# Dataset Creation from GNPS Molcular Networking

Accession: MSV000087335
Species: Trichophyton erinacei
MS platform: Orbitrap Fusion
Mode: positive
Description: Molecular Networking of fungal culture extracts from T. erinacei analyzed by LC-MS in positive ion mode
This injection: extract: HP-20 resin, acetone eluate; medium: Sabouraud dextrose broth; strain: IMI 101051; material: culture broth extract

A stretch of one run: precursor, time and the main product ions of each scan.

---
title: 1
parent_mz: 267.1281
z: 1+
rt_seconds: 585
mzs: [249.139,250.064,221.133,251.070,238.105]
intensities: [9999,1955,846,635,390]

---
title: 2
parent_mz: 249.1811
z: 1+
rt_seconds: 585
mzs: [221.113,220.082,222.134,219.073,231.094,234.071,232.085,206.089,204.071,247.108,233.101,207.139,235.022,154.037]
intensities: [9999,6108,5219,3767,3579,2468,2264,1588,820,766,739,586,508,335]

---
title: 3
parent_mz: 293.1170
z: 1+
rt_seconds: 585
mzs: [248.099,249.108,247.074,234.105,275.112,250.140,265.095,276.045,231.132,235.117]
intensities: [9999,8559,4333,2138,2137,1388,1012,388,343,308]

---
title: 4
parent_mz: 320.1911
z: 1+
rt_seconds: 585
mzs: [195.153,292.187,194.164,236.155,165.061,222.163,166.044,164.106,167.071,223.147,153.105,210.147,154.107,209.103]
intensities: [9999,7904,6318,2627,2617,2539,2209,2020,1943,1921,1782,1742,1733,1671]

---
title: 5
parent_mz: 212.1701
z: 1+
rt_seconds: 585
mzs: [184.154,86.096,183.185,69.994,156.073,155.132,138.126,139.140,71.039,194.131,185.147,195.164,127.131,168.008]
intensities: [9999,9926,7651,3344,2042,1537,1367,1160,881,854,789,739,387,317]

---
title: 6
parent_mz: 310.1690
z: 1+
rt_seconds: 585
mzs: [282.252,213.146,166.146,165.170,212.144,254.100,281.203,234.170,214.117,283.193,253.053,255.098,241.068,167.210]
intensities: [9999,5703,4956,3696,3283,2323,1394,1202,780,726,693,569,388,320]

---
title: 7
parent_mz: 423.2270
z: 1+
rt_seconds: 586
mzs: [405.179,387.213,357.172,406.145,230.147,388.209,377.200,305.195,394.194,345.207,395.182,404.275,358.143,378.143]
intensities: [9999,7167,2341,2125,2114,1284,842,811,707,697,625,622,537,533]

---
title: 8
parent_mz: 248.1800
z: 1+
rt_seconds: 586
mzs: [144.068,230.141,88.013,145.040,162.026,230.968]
intensities: [9999,2785,1772,739,552,388]

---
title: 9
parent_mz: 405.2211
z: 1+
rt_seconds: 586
mzs: [387.171,305.242,388.197,357.186,359.226,289.092,386.348,306.265,377.184]
intensities: [9999,3488,1695,1664,692,418,406,398,393]

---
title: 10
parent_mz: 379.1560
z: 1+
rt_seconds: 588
mzs: [244.108,243.131,362.143,245.067,363.121,319.119,336.234,361.069,344.102,275.122,135.088,318.138,259.152,291.098]
intensities: [9999,7240,6811,2815,1223,994,893,687,556,520,448,420,360,346]

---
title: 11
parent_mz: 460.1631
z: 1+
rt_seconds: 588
mzs: [442.194,443.187,382.215,414.163,331.138,432.231,317.152,394.118,316.071,416.137,389.183,433.064,359.099,415.163]
intensities: [9999,2878,1227,776,740,608,553,547,523,488,434,431,431,428]

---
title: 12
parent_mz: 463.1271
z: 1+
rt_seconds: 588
mzs: [388.087,444.178,388.981,445.151,394.163,435.071,416.148,362.097,421.207,420.257,446.174,396.193,436.226,239.991]
intensities: [9999,2749,2553,1673,1620,1278,1177,1139,906,790,567,519,491,489]

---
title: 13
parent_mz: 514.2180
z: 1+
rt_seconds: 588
mzs: [496.273,495.265,444.167,478.224,398.178,486.217,291.145,362.222,319.072,477.174,399.335,497.157,467.344,469.164]
intensities: [9999,7319,4572,3784,3454,3352,3227,2473,2251,2007,1838,1730,1666,1639]

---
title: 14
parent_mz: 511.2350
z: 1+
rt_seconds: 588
mzs: [493.221,446.166,494.196,483.243,476.202,339.136,463.195,467.169,484.140,475.213,466.276,465.115,397.037,424.017]
intensities: [9999,5639,4047,2353,2274,1875,1727,1691,1611,1601,1377,1310,1106,863]

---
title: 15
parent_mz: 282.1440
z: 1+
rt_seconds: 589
mzs: [254.128,255.080,157.079,239.130,235.098]
intensities: [9999,1891,1504,944,506]

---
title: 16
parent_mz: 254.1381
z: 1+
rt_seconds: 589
mzs: [157.096,185.074,227.124,158.048,237.249,225.093,123.070,226.107,135.153,199.047,212.011,236.136,209.266,154.066]
intensities: [9999,3105,1429,1099,908,887,812,791,547,523,507,426,415,392]

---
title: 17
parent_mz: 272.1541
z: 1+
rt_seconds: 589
mzs: [175.090,227.004,254.027,215.134,200.930,244.036,225.110,171.987,226.079,230.111,243.092,255.021,158.072,198.177]
intensities: [9999,7631,5527,5205,4919,4804,4306,3708,3308,3249,3242,3005,2966,2793]

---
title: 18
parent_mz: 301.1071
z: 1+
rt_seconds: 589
mzs: [273.110,283.120,255.037,282.131,272.063,284.081,259.173,256.085,254.111,258.117,257.089,274.101,227.007,234.199]
intensities: [9999,7509,5288,4855,4311,4052,3806,3095,3083,2763,2112,2065,1313,1072]

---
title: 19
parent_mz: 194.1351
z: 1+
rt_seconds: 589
mzs: [166.132,138.046,126.110,137.096,176.053,124.088,148.116,152.117,121.987,149.112,164.963,110.967,151.019,70.041]
intensities: [9999,5873,5761,4145,3076,2456,2164,1797,1175,1053,1012,862,774,727]

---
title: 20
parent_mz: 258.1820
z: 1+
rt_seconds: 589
mzs: [242.125,240.210,241.197,190.079,230.019,216.155,212.161,95.040,188.070,130.036,175.008,214.079,160.092,201.958]
intensities: [9999,3069,2649,2307,2073,1870,1468,1365,1216,1183,1154,1138,1081,1057]

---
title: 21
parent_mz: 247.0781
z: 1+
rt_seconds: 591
mzs: [219.129,167.085,220.088,221.192,195.057,230.130,185.028]
intensities: [9999,2297,1820,722,625,437,381]

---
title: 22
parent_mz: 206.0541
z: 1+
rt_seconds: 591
mzs: [191.866]
intensities: [9999]

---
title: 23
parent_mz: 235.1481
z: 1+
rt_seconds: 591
mzs: [207.071,206.008,208.086,231.064,209.154,230.036,217.015,220.185,218.101,201.190,190.112,194.130]
intensities: [9999,2529,1816,1162,1097,1067,821,731,573,515,486,432]

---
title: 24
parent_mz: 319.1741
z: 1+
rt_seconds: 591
mzs: [194.113,291.161,235.139,166.171,164.070,209.134,251.146,153.089,195.084,222.180,223.102,181.093,166.956,292.138]
intensities: [9999,5327,3003,2273,2201,2102,1838,1617,1523,1399,1398,1201,1119,841]

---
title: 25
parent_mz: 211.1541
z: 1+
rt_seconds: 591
mzs: [183.160,86.046,70.045,155.164,138.138,194.052,184.177,166.042,167.122,127.123]
intensities: [9999,8158,2483,2084,1206,1012,748,562,496,471]

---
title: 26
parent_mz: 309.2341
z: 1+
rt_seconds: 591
mzs: [281.288,165.182,212.178,253.184,282.193,233.245,213.188,166.205,254.063,240.131,290.973,194.250,263.163,235.001]
intensities: [9999,6640,6298,4338,2286,1612,1234,781,517,503,487,455,420,398]

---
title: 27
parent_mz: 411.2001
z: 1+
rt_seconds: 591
mzs: [351.130,394.173,393.193,352.107,395.160,255.085,237.018,305.202,254.028,333.157,350.165,376.139,353.158]
intensities: [9999,7734,4167,3047,1639,930,775,760,605,533,461,393,366]

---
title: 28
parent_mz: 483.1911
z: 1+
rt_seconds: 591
mzs: [435.160,465.151,466.151,464.200,436.153,423.110,417.191,441.203,455.195,447.164,418.242,454.158,467.147,446.138]
intensities: [9999,4099,1738,1734,1605,1573,1383,890,624,565,550,530,507,495]

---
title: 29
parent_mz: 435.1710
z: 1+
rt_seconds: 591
mzs: [375.167,418.142,417.185,376.104,278.136,261.065,279.106,419.217,399.153,374.282,400.099,157.056,393.251,262.009]
intensities: [9999,9223,8798,3540,2433,1905,1741,1344,1058,897,695,612,471,411]

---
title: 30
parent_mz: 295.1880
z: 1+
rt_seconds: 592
mzs: [170.172,251.118,211.180,223.221,267.172,277.200,166.998,249.118,166.084,171.124,239.056,164.078,253.285,209.152]
intensities: [9999,8363,8285,5810,4445,3437,1620,1540,1222,1171,1149,981,934,788]

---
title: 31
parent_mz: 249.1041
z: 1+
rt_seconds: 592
mzs: [221.112,222.137,220.057,231.119,234.175,232.126,219.065,206.074,204.049,233.117,195.103,247.074,208.118,246.139]
intensities: [9999,6039,5336,4079,2849,2810,2722,1582,1061,945,917,874,775,704]

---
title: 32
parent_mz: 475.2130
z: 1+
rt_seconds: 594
mzs: [429.165,457.212,430.178,447.229,312.194,458.219,456.394]
intensities: [9999,3798,3027,1554,727,621,350]

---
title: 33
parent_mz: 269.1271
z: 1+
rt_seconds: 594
mzs: [182.122,223.114,251.143,165.111]
intensities: [9999,6503,1936,316]

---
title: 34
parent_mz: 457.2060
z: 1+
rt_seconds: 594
mzs: [429.217,430.190,136.111,205.122,177.092]
intensities: [9999,1683,1461,1005,506]

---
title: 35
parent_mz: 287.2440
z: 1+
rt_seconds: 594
mzs: [128.138,269.202,241.206,174.164,223.223,242.200,129.080,270.195,251.192,231.112]
intensities: [9999,6747,6196,1442,1328,693,686,664,454,342]

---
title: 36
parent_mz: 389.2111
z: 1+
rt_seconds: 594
mzs: [371.247,323.178,372.175,353.155,324.116,343.077,325.296,344.181,370.210,361.143,362.119]
intensities: [9999,3664,2107,1302,791,744,668,554,483,454,363]

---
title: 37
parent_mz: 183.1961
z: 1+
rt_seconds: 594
mzs: [155.111,127.149,156.099,70.057,139.141,86.083]
intensities: [9999,1798,543,448,417,315]

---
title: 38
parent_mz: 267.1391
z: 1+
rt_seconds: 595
mzs: [249.091,223.053,250.103,207.033,251.074,240.997,223.874,220.132,262.993,238.128,221.202,248.125,207.956,239.137]
intensities: [9999,4670,1701,1461,1142,1103,876,754,739,705,646,580,569,470]

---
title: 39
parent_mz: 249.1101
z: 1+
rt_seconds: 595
mzs: [221.140,220.075,222.154,231.201,219.130,234.158,206.034,232.109,207.113,204.146,235.044,233.109,245.070,181.125]
intensities: [9999,6308,5742,4946,3147,2778,1817,1525,1393,1304,1152,1006,504,498]

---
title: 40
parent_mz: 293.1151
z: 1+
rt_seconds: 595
mzs: [248.117,249.097,247.052,275.066,265.118,250.112,234.087,264.105,274.127,276.039,266.023,246.048,251.132,197.151]
intensities: [9999,7118,4152,3813,3203,2071,1836,1371,1230,1196,926,618,617,614]

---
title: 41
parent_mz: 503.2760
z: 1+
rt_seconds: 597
mzs: [459.247,177.141,221.082,265.129,415.292,309.184,485.203,353.196,397.227,484.117,371.184,327.165,374.145,473.237]
intensities: [9999,8271,5839,5786,5776,5263,4846,3244,3115,2351,1898,1842,1439,1318]

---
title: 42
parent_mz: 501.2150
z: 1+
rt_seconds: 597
mzs: [483.238,482.120,484.321,456.179,473.111,464.176,436.273,452.195,472.110,453.202,474.046,454.153,342.156,455.075]
intensities: [9999,7348,5908,3640,2585,2178,1802,1656,1651,1650,1609,1549,1539,1443]

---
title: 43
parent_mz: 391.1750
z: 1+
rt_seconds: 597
mzs: [257.086,373.169,258.125,374.092,214.177,245.109,345.065,244.084,303.181,156.063,364.077,363.140,367.146,271.164]
intensities: [9999,7665,2057,2055,978,669,664,633,623,619,510,498,456,446]

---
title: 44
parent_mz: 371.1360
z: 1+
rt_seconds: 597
mzs: [255.086,343.132,353.141,323.203,344.109,325.146,354.055,326.184,342.175,352.167,256.008,212.110,335.157,227.098]
intensities: [9999,7133,6845,3703,1739,1677,1470,1405,1374,1301,1130,1127,1106,809]

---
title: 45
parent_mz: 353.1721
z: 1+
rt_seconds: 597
mzs: [228.082,255.123,227.115,325.200,256.124,307.107,335.147,257.032,229.084,269.093,215.219,210.073,243.122,326.165]
intensities: [9999,4885,3613,3064,1881,1754,1380,1345,1290,1172,1094,988,937,878]

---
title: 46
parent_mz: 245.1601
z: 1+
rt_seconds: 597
mzs: [217.169,218.152,70.037,121.123,131.038,200.048,228.283,188.199,199.090,216.125]
intensities: [9999,1999,790,677,639,577,488,366,352,332]

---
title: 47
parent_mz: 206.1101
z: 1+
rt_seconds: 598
mzs: [203.242,149.944,134.987,182.100]
intensities: [9999,3735,1964,1251]

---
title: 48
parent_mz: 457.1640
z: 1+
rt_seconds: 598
mzs: [429.227,439.191,438.192,440.175,421.098,397.124,411.130,428.183,412.145,430.193,341.119,136.100,410.121,414.261]
intensities: [9999,6152,4367,2834,2553,2254,2180,1744,1716,1089,937,818,811,695]

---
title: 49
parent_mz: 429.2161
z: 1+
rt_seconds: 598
mzs: [205.133,188.078,399.112,318.143,411.226,177.112,400.090,160.094,176.113,197.160,412.159,202.051,315.196,209.149]
intensities: [9999,7157,5888,4587,3423,3039,2468,2269,2185,1848,1658,1354,1301,1157]

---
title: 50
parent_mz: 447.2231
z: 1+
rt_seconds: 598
mzs: [429.221,136.047,430.166,312.157,223.071,361.310,428.008,315.129,328.693,229.940,404.114,363.270,303.033,390.350]
intensities: [9999,7441,7397,5107,4336,3103,2658,1147,1104,981,967,945,922,905]

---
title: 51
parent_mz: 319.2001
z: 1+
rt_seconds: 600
mzs: [194.150,235.127,291.170,209.141,164.117,166.099,181.141,153.086,195.090,251.148,223.105,221.192,222.155,263.105]
intensities: [9999,4179,4165,2184,2182,1957,1522,1507,1180,1164,1109,1030,986,876]

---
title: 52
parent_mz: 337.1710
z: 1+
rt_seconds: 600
mzs: [309.194,319.150,221.116,289.215,233.084,310.133,281.135,307.127,177.098,290.072]
intensities: [9999,3254,2156,1825,715,644,419,410,401,324]

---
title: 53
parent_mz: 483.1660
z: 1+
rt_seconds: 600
mzs: [435.155,465.189,464.197,454.229,466.233,423.236,436.204,416.227,438.179,417.222,455.209,447.219,437.211,446.171]
intensities: [9999,8183,3794,3103,3091,2486,2148,2107,1809,1738,1571,1321,1114,1050]

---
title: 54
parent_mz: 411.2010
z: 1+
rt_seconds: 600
mzs: [351.162,394.220,393.116,352.096,395.165,237.004,305.202,254.031,333.153,382.148,350.098,375.975,392.135,332.136]
intensities: [9999,6772,4589,2949,1263,1261,839,783,610,593,546,532,532,468]

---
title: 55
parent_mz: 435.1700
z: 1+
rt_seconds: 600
mzs: [375.122,418.197,417.155,278.137,376.144,279.165,261.029,419.158,399.182,373.091,304.142,374.151,157.124,357.047]
intensities: [9999,6811,5707,2246,1990,1608,1201,1117,970,690,680,662,557,503]

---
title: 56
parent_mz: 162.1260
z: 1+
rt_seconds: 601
mzs: [120.134,134.157,144.124,121.103,135.075,133.173,117.108,145.064]
intensities: [9999,3628,1056,938,612,359,334,312]

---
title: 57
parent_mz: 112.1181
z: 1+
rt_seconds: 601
mzs: [94.110,95.081,84.050,68.965,69.943,84.898]
intensities: [9999,8427,5405,4050,4035,545]

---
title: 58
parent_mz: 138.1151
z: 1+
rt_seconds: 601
mzs: [110.068,96.135,121.073,108.060,111.035,93.024,120.084,70.103,97.075,80.062]
intensities: [9999,6650,4460,1399,1089,660,434,384,360,321]

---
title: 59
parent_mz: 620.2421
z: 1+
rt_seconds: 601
mzs: [602.184,601.163,603.215,592.155,575.224,584.210,591.252,576.475,492.170,583.171,553.246,590.098,574.202,573.211]
intensities: [9999,8256,4816,2624,2385,2286,2014,1467,1399,1384,1330,1294,1178,1133]

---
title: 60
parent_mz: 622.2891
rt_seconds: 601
mzs: [603.195,604.194,586.277,594.150,575.259,612.864,555.127,569.946,585.292,573.206,577.299,578.240,593.207,556.260]
intensities: [9999,7963,3195,2695,2159,2119,2043,2015,1950,1938,1734,1715,1384,1319]

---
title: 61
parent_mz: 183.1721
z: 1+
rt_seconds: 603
mzs: [138.138,155.137,127.084,139.116,156.136,86.063,70.027]
intensities: [9999,7704,2363,738,642,494,380]

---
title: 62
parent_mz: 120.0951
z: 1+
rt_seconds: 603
mzs: [93.067,103.116,79.001,90.986,80.009,103.927,92.037,52.941]
intensities: [9999,9945,6093,2656,1424,1402,1117,399]

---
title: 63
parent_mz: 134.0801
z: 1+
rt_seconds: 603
mzs: [117.093,107.080,80.043,119.126,93.078,106.105,105.015,115.097,91.100,68.005,79.099,67.084,94.026,92.011]
intensities: [9999,4689,3891,3374,3222,3198,1324,963,859,768,676,637,537,376]

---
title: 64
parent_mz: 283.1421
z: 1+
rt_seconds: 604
mzs: [237.146,239.075,265.068,235.121,254.099,255.079,238.102,240.101,247.076,211.121,236.127,266.005,223.098,264.087]
intensities: [9999,9447,4829,4641,3847,3169,2287,1994,1981,1959,1756,1310,1037,888]

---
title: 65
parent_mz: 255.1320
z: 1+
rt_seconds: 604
mzs: [199.147,237.157,225.143,198.167,227.093,187.075,213.089,200.118,212.100,226.111,169.111,181.122,153.092,238.130]
intensities: [9999,2881,2319,1747,1334,1317,1124,1005,994,878,796,715,694,623]

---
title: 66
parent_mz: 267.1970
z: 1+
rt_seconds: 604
mzs: [221.114,239.118,249.095,155.104,222.106,223.106,240.012,183.125,250.038,238.089,220.131]
intensities: [9999,3525,3169,2434,1394,884,841,522,482,474,388]

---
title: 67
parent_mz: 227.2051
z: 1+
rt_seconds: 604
mzs: [112.137,114.082,181.197,183.182,128.092,156.099,199.182,210.137,72.072,200.134,182.167,166.174,98.076,184.064]
intensities: [9999,7529,6689,5073,2907,2204,2108,1837,1460,1066,884,821,819,806]

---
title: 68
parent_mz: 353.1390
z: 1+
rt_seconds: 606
mzs: [228.137,255.050,227.172,325.158,307.164,256.028,229.074,269.091,215.112,335.152,210.053,243.141,326.132,257.003]
intensities: [9999,3942,3484,3154,2337,1820,1537,1376,1052,1012,887,884,883,854]

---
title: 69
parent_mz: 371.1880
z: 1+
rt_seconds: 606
mzs: [255.124,343.132,353.126,323.184,354.154,256.141,344.120,341.180,227.103,257.078,352.225,325.211,326.092,335.153]
intensities: [9999,6093,5937,2047,1852,1588,1323,870,814,795,778,495,477,476]

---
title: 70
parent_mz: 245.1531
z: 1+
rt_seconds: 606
mzs: [120.124,217.137,70.035,121.135,218.131,228.072,172.053,200.113,188.146]
intensities: [9999,8490,1305,869,823,367,350,321,308]

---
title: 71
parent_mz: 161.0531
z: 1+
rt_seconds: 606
mzs: [133.105,68.040,94.014,134.093,106.117,131.084,119.089]
intensities: [9999,4096,1938,580,489,485,348]

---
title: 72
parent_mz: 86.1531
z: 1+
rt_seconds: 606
mzs: [67.991]
intensities: [9999]

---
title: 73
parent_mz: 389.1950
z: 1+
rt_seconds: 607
mzs: [371.216,323.196,343.137,372.083,361.142,245.207,353.117,344.085,360.185,362.108,370.281,324.109]
intensities: [9999,5478,1410,1236,804,751,685,664,615,614,603,510]

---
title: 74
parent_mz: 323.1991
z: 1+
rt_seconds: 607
mzs: [277.204,164.133,210.141,278.169,165.111,211.148,267.123,135.035]
intensities: [9999,5019,4609,3142,868,823,337,311]

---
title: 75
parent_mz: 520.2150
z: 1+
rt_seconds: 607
mzs: [502.217,501.178,503.144,454.225,378.173,484.238,483.314,492.251,475.251,474.322,477.155,485.072,491.242,493.327]
intensities: [9999,8925,3603,3476,3423,3195,1776,1639,1608,1517,1420,1323,1241,1208]

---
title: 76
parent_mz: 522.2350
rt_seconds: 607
mzs: [504.169,503.151,379.109,494.128,493.179,476.274,477.206,478.208,485.146,505.089,378.196,475.231,474.165,486.268]
intensities: [9999,6713,4931,3195,2186,2167,2156,1977,1871,1809,1767,1503,1249,1236]

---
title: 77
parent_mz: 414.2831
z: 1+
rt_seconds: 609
mzs: [396.237,397.215,240.134,268.115,378.261,379.202,212.155,224.170,241.165,250.204]
intensities: [9999,3772,1841,1000,671,531,529,397,350,342]

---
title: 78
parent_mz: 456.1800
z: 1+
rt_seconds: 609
mzs: [438.228,439.206,437.187,421.145,427.205,428.165,410.173,409.069,411.150,429.114,413.287,412.136,440.157,389.251]
intensities: [9999,7040,5649,2754,2658,2394,2086,1921,1754,1638,1571,1490,1323,1284]

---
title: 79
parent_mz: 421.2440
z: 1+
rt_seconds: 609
mzs: [266.199,375.231,393.263,376.251,267.148,224.111,347.189,394.140,210.154,377.147,403.212,211.130,391.224,264.063]
intensities: [9999,5068,2829,2256,2044,1526,1498,1332,1150,998,906,711,464,449]

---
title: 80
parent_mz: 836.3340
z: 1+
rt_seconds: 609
mzs: [399.170,666.278,456.156,818.435,721.266,457.171,400.244,551.346,723.350,286.102,648.291,739.288,667.333,808.408]
intensities: [9999,5624,4140,1950,1804,1634,1514,1343,1232,1182,1037,1003,952,948]

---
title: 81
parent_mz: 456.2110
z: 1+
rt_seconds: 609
mzs: [428.246,286.136,438.205,410.172,343.164,341.112,410.980,439.149,429.192,284.084,266.233,171.134,287.101,205.146]
intensities: [9999,6459,4855,4628,3452,3388,1284,1045,829,800,738,724,580,533]

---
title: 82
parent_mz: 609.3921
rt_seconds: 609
mzs: [559.951,463.180,524.278,341.146,591.195,561.647,590.255,564.292,595.495,525.192,467.141]
intensities: [9999,1482,1319,1274,1186,839,531,482,420,334,305]

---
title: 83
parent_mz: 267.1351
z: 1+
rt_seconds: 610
mzs: [223.083,249.137,221.127,224.131,211.147,239.142,250.091,207.102,169.100,155.079,238.114,167.079,195.104]
intensities: [9999,7397,3093,1961,1598,1489,1483,868,687,553,498,366,339]

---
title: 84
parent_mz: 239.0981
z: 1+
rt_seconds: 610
mzs: [211.118,221.105,212.068,126.110,86.092,222.233,209.128,193.037,220.084,183.060,182.161,196.149,194.074,166.959]
intensities: [9999,2376,1811,1639,1182,1146,1061,1055,868,698,559,519,501,422]

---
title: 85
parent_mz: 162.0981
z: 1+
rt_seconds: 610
mzs: [120.087,134.116,133.065,144.091,135.111,119.089,131.978,118.079,117.056,105.121,95.072]
intensities: [9999,6518,1485,1418,652,504,489,377,367,353,343]

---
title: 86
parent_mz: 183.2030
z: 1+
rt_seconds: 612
mzs: [155.113,138.116,127.050,156.178,139.113,86.087,70.086]
intensities: [9999,9989,1954,1110,808,454,369]

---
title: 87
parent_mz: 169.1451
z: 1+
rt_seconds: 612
mzs: [110.139,141.158,124.107,152.105,151.161,108.119,113.104,70.065]
intensities: [9999,7016,5454,3618,868,631,383,319]

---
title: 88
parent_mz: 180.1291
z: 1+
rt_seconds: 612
mzs: [138.093,152.038,124.060,151.088,161.020,150.025,123.084,137.149,96.115,136.135,152.997,134.008,84.036,134.986]
intensities: [9999,4411,2459,1880,1531,1337,1090,1015,996,960,903,864,775,710]

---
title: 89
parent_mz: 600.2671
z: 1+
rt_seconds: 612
mzs: [564.262,534.210,565.227,582.272,546.263,581.255,535.238,456.218,583.230,547.196]
intensities: [9999,2651,2317,1495,1269,1074,903,840,745,551]

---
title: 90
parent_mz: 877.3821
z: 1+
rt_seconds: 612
mzs: [849.359,850.264,730.281,463.228,640.340,731.174,387.304,415.240,406.168,560.263,612.384]
intensities: [9999,3318,3059,1510,1117,1092,899,757,608,604,421]

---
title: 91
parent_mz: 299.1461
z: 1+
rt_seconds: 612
mzs: [281.141,235.134,271.105,253.177,168.141,269.224,282.152,254.103,263.135,138.057,223.191,280.156,236.083,272.093]
intensities: [9999,8803,3969,3640,1883,1722,1700,1274,1015,798,690,680,631,614]
